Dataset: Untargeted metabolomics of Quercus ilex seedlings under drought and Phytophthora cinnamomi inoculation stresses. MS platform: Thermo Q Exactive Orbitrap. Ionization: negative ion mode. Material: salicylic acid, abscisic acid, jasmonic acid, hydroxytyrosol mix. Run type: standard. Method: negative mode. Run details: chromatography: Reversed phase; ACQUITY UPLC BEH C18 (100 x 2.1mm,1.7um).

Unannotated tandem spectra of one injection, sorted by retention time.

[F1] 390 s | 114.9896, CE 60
peaks = {68.9958: 100, 69.9992: 3, 97.9314: 32, 99.9260: 2, 114.9899: 3}

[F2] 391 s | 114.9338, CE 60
peaks = {68.9958: 100, 69.9991: 3, 97.9314: 35, 99.9258: 2, 114.9341: 41}

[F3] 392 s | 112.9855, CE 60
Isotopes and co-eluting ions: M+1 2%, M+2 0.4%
peaks = {68.9958: 100, 112.9857: 2}

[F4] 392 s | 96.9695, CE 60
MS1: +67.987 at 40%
peaks = {78.9591: 100, 96.9696: 9}

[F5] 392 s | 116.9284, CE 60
peaks = {99.9259: 95, 116.9286: 100}

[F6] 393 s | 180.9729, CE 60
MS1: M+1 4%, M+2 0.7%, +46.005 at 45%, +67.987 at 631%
peaks = {68.9958: 100, 78.9591: 6, 86.9864: 24, 112.9856: 46}

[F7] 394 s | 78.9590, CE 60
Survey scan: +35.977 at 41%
peaks = {62.9642: 1, 78.9591: 100}

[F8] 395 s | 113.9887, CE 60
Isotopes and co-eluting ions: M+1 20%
peaks = {68.9958: 100, 69.9991: 94, 113.9890: 4}

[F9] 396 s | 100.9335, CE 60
peaks = {73.0294: 1, 83.9309: 16, 100.9337: 100}

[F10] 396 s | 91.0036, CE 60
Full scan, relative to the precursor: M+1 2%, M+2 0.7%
peaks = {84.0563: 100, 85.8815: 92, 86.9470: 96, 89.0747: 92}

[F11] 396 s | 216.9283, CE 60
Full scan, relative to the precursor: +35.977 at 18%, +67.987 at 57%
peaks = {78.9591: 100, 96.9697: 43}

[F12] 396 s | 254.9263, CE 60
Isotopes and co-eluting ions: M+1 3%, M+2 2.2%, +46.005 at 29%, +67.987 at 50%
peaks = {78.9591: 100, 112.9858: 2, 186.9391: 26}

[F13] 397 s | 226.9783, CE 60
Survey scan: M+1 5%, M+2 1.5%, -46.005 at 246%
peaks = {62.9641: 3, 68.9958: 100, 78.9591: 78, 102.9887: 9, 112.9857: 31, 130.9837: 13, 136.9323: 31, 158.9786: 6, 164.9271: 16, 180.9226: 12}

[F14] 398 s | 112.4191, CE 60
peaks = {68.9958: 100}

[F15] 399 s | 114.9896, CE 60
peaks = {68.9958: 100, 69.9992: 3, 97.9314: 34, 114.9900: 3}

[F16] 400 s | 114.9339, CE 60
peaks = {68.9958: 100, 69.9991: 2, 97.9314: 35, 114.9341: 39}

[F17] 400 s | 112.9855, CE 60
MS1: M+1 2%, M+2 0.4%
peaks = {68.9958: 100, 112.9857: 2}

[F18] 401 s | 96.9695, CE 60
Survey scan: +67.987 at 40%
peaks = {78.9591: 100, 96.9697: 9}

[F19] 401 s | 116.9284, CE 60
peaks = {99.9259: 91, 116.9286: 100}

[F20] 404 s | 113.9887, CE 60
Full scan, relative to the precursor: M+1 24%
peaks = {68.9958: 100, 69.9991: 96, 113.9890: 5}

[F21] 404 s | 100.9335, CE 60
peaks = {73.0295: 1, 83.9309: 16, 100.9337: 100}

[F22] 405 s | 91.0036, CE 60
peaks = {61.5940: 75, 64.9408: 100, 66.6078: 79, 74.5316: 86, 79.9823: 88}

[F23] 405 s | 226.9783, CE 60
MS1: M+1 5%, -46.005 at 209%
peaks = {68.9958: 100, 78.9591: 69, 86.9938: 4, 102.9888: 9, 112.9857: 32, 130.9834: 9, 136.9322: 29, 158.9789: 6, 164.9270: 12, 180.9223: 11}

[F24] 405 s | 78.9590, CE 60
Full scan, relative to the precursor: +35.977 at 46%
peaks = {62.9642: 1, 78.9591: 100}

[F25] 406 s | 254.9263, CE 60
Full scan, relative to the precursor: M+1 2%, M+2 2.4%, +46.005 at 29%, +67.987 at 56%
peaks = {78.9591: 100, 112.9858: 4, 186.9393: 27}

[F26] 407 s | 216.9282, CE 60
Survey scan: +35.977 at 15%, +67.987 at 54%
peaks = {78.9591: 100, 96.9696: 45}

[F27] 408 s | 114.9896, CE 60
peaks = {68.9958: 100, 69.9991: 2, 97.9314: 34, 99.9260: 3, 114.9899: 3}

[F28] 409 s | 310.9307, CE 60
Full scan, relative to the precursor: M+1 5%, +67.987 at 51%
peaks = {68.9958: 4, 78.9590: 12, 90.9711: 9, 116.9287: 6, 118.9662: 81, 131.9291: 3, 146.9613: 100, 174.9563: 81, 226.8950: 5}

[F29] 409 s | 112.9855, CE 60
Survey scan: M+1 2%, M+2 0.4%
peaks = {68.9958: 100, 112.9857: 2}

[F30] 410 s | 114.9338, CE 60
peaks = {68.9958: 100, 69.9990: 3, 97.9314: 31, 114.9341: 39}

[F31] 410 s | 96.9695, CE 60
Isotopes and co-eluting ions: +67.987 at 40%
peaks = {78.9591: 100, 96.9696: 9}

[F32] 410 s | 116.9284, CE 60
peaks = {99.9259: 90, 116.9286: 100}

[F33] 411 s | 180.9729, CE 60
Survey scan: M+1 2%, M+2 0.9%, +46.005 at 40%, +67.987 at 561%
peaks = {68.9958: 100, 78.9591: 5, 84.9907: 2, 86.9864: 23, 112.9857: 48}

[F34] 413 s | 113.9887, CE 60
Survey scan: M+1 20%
peaks = {68.9958: 100, 69.9992: 95, 113.9890: 5}

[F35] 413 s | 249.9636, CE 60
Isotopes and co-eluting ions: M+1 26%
peaks = {58.9913: 5, 60.9871: 30, 68.9958: 100, 69.9991: 35, 78.9590: 4, 112.9857: 40, 113.9890: 44, 154.9738: 23, 155.9772: 20, 219.2182: 3}

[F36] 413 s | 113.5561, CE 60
peaks = {68.9958: 100, 69.9992: 88}

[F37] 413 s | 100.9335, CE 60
peaks = {59.0138: 1, 73.0294: 1, 83.9309: 17, 100.9337: 100}

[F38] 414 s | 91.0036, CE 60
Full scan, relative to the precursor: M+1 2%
peaks = {59.2643: 81, 65.2226: 100, 70.7109: 83}

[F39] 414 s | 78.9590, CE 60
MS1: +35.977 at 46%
peaks = {62.9641: 1, 78.9591: 100}

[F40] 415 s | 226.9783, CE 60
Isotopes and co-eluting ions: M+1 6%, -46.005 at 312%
peaks = {68.9958: 100, 78.9591: 95, 86.9939: 6, 102.9887: 13, 112.9857: 36, 130.9836: 17, 136.9323: 32, 158.9790: 7, 164.9272: 17, 180.9222: 13}

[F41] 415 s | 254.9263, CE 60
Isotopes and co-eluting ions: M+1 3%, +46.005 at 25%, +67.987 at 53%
peaks = {78.9591: 100, 112.9855: 2, 186.9393: 24}

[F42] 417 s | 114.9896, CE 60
peaks = {68.9958: 100, 69.9992: 3, 97.9314: 34, 99.9258: 3, 114.9897: 2}

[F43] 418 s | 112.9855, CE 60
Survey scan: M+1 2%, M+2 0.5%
peaks = {68.9958: 100, 112.9857: 3}

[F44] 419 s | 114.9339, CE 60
peaks = {68.9958: 100, 69.9992: 3, 97.9314: 33, 114.9342: 40}

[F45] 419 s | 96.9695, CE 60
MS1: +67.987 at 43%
peaks = {78.9591: 100, 96.9697: 9}

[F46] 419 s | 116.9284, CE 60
peaks = {99.9259: 90, 116.9287: 100}

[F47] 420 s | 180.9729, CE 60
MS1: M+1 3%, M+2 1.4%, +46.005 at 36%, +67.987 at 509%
peaks = {68.9958: 100, 78.9592: 5, 86.9864: 24, 112.9857: 45}

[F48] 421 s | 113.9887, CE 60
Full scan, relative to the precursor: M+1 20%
peaks = {68.9958: 100, 69.9992: 94, 113.9890: 5}

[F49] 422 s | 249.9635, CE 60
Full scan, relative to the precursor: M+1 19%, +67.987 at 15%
peaks = {58.9915: 6, 60.9872: 28, 61.9883: 5, 68.9958: 100, 69.9992: 35, 112.9857: 50, 113.9891: 47, 154.9737: 24, 155.9774: 20, 202.0431: 4}

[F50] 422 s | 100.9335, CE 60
peaks = {83.9310: 16, 100.9337: 100}

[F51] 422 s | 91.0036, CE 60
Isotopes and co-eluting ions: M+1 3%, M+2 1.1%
peaks = {90.9340: 88, 91.4586: 100, 91.4631: 68}

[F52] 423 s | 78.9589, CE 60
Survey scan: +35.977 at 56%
peaks = {62.9642: 1, 78.9591: 100}

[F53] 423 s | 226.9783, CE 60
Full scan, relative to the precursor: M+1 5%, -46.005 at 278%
peaks = {68.9958: 100, 78.9591: 83, 86.9937: 5, 102.9887: 11, 112.9857: 26, 130.9839: 13, 136.9323: 33, 158.9789: 6, 164.9271: 11, 180.9221: 9}

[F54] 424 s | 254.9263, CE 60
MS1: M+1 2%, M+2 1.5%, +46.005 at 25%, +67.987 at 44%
peaks = {78.9591: 100, 186.9391: 32}

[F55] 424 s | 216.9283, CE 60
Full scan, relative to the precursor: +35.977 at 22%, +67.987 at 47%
peaks = {78.9591: 100, 96.9697: 44, 198.9181: 3}

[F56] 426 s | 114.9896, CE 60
peaks = {68.9958: 100, 69.9991: 4, 97.9314: 33, 99.9258: 2, 114.9901: 3}

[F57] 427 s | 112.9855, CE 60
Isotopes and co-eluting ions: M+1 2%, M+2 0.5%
peaks = {68.9958: 100, 112.9857: 2}

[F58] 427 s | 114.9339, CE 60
peaks = {68.9958: 100, 69.9992: 3, 97.9314: 36, 99.9259: 3, 114.9342: 40}

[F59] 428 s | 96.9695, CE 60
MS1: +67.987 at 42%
peaks = {78.9591: 100, 96.9697: 9}

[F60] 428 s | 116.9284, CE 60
peaks = {99.9259: 85, 116.9286: 100}

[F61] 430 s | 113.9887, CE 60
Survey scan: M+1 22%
peaks = {68.9958: 100, 69.9992: 96, 113.9890: 5}

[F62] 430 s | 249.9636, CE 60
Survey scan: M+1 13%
peaks = {58.9914: 7, 60.9872: 24, 61.9884: 4, 68.9958: 100, 69.9992: 35, 78.9589: 4, 112.9857: 42, 113.9890: 47, 154.9738: 21, 155.9775: 21}

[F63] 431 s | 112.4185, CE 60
peaks = {68.9958: 100}

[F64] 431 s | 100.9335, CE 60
peaks = {73.0295: 1, 83.9310: 16, 100.9337: 100}

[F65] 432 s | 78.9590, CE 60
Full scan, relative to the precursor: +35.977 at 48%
peaks = {62.9642: 1, 78.9591: 100}

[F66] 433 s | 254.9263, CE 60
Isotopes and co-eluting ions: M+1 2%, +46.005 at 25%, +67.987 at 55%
peaks = {78.9591: 100, 112.9858: 2, 186.9395: 24}

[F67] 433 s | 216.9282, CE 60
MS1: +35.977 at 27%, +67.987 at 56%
peaks = {78.9591: 100, 96.9697: 48, 116.9286: 3, 198.9166: 2}

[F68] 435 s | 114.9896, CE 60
peaks = {68.9958: 100, 69.9990: 3, 97.9314: 30, 99.9257: 3, 114.9900: 3}

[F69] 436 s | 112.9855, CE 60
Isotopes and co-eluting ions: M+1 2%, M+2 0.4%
peaks = {68.9958: 100, 112.9857: 3}

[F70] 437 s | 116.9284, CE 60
peaks = {99.9259: 91, 116.9286: 100}

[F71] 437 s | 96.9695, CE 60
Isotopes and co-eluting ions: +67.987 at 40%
peaks = {78.9591: 100, 96.9697: 9}

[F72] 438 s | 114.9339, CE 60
peaks = {68.9958: 100, 69.9992: 2, 97.9314: 36, 114.9341: 40}

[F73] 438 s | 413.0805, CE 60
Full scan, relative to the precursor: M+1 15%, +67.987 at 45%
peaks = {59.0139: 100, 68.9958: 14, 78.9591: 12, 107.0673: 6, 112.9857: 23, 209.1185: 82, 230.8207: 7, 277.1057: 21}

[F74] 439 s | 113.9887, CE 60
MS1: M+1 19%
peaks = {68.9958: 100, 69.9992: 94, 113.9889: 4}

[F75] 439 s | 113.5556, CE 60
peaks = {68.9958: 100, 69.9992: 90}

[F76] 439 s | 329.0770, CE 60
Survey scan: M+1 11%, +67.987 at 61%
peaks = {59.0139: 8, 78.9591: 100, 90.9337: 11, 96.9265: 4, 96.9698: 44, 100.9336: 7, 102.9336: 19, 130.9401: 14, 146.9238: 12, 265.0215: 5}

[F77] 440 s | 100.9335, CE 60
peaks = {73.0294: 1, 83.9309: 18, 98.9319: 1, 100.9337: 100}

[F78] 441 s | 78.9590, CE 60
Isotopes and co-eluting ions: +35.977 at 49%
peaks = {62.9642: 1, 78.9591: 100}

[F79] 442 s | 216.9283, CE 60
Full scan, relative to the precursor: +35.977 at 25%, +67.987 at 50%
peaks = {78.9591: 100, 96.9697: 43, 116.9289: 2}

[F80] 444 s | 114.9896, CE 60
peaks = {68.9958: 100, 69.9992: 3, 97.9314: 32, 99.9260: 3, 114.9901: 3}

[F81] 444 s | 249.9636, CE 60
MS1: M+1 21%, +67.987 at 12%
peaks = {58.9914: 8, 60.9872: 31, 68.9958: 100, 69.9992: 32, 78.9589: 5, 112.9857: 46, 113.9890: 43, 154.9742: 22, 155.9773: 24, 213.0207: 3}

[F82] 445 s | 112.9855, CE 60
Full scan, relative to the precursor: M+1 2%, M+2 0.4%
peaks = {68.9958: 100, 112.9857: 2}

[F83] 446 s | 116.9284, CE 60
peaks = {99.9259: 90, 116.9286: 100}

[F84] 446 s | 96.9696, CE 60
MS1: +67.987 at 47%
peaks = {78.9591: 100, 96.9697: 9}

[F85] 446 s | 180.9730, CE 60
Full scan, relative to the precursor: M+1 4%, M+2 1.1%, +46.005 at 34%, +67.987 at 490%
peaks = {68.9958: 100, 78.9592: 5, 86.9864: 24, 112.9857: 51}

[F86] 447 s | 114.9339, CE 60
peaks = {68.9958: 100, 69.9991: 3, 97.9314: 37, 99.9260: 4, 114.9341: 42}

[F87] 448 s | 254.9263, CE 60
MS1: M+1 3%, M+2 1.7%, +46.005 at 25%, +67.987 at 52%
peaks = {78.9591: 100, 112.9854: 3, 186.9393: 29}

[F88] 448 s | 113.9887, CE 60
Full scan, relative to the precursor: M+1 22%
peaks = {68.9958: 100, 69.9992: 96, 113.9890: 4}

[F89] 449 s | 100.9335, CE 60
peaks = {73.0297: 1, 83.9309: 18, 100.9337: 100}

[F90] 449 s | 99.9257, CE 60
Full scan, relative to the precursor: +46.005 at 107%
peaks = {58.4603: 3, 99.9259: 100}

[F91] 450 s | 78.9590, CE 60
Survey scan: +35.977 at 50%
peaks = {62.9642: 1, 78.9591: 100}

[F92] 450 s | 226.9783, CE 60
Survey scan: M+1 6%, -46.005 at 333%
peaks = {68.9958: 100, 78.9591: 90, 86.9939: 4, 102.9888: 17, 112.9857: 29, 130.9836: 17, 136.9323: 33, 158.9785: 8, 164.9272: 16, 180.9227: 9}

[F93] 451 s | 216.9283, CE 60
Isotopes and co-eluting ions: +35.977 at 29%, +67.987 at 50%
peaks = {78.9591: 100, 96.9697: 45, 116.9287: 2, 199.8509: 2}

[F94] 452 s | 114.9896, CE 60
peaks = {68.9958: 100, 69.9991: 3, 97.9314: 37, 99.9260: 3, 114.9897: 3}

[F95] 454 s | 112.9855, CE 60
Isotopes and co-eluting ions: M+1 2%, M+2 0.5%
peaks = {68.9958: 100, 112.9857: 3}

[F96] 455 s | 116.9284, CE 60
peaks = {99.9259: 90, 116.9286: 100}

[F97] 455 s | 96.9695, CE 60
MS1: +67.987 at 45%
peaks = {78.9591: 100, 96.9697: 9}

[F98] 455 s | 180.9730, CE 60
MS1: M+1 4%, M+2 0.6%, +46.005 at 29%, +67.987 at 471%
peaks = {68.9958: 100, 78.9591: 5, 86.9865: 25, 112.9857: 52}

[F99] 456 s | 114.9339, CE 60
peaks = {68.9958: 100, 69.9992: 3, 97.9314: 33, 99.9258: 3, 114.9341: 38}

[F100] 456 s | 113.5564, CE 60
peaks = {68.9958: 100, 69.9992: 91}
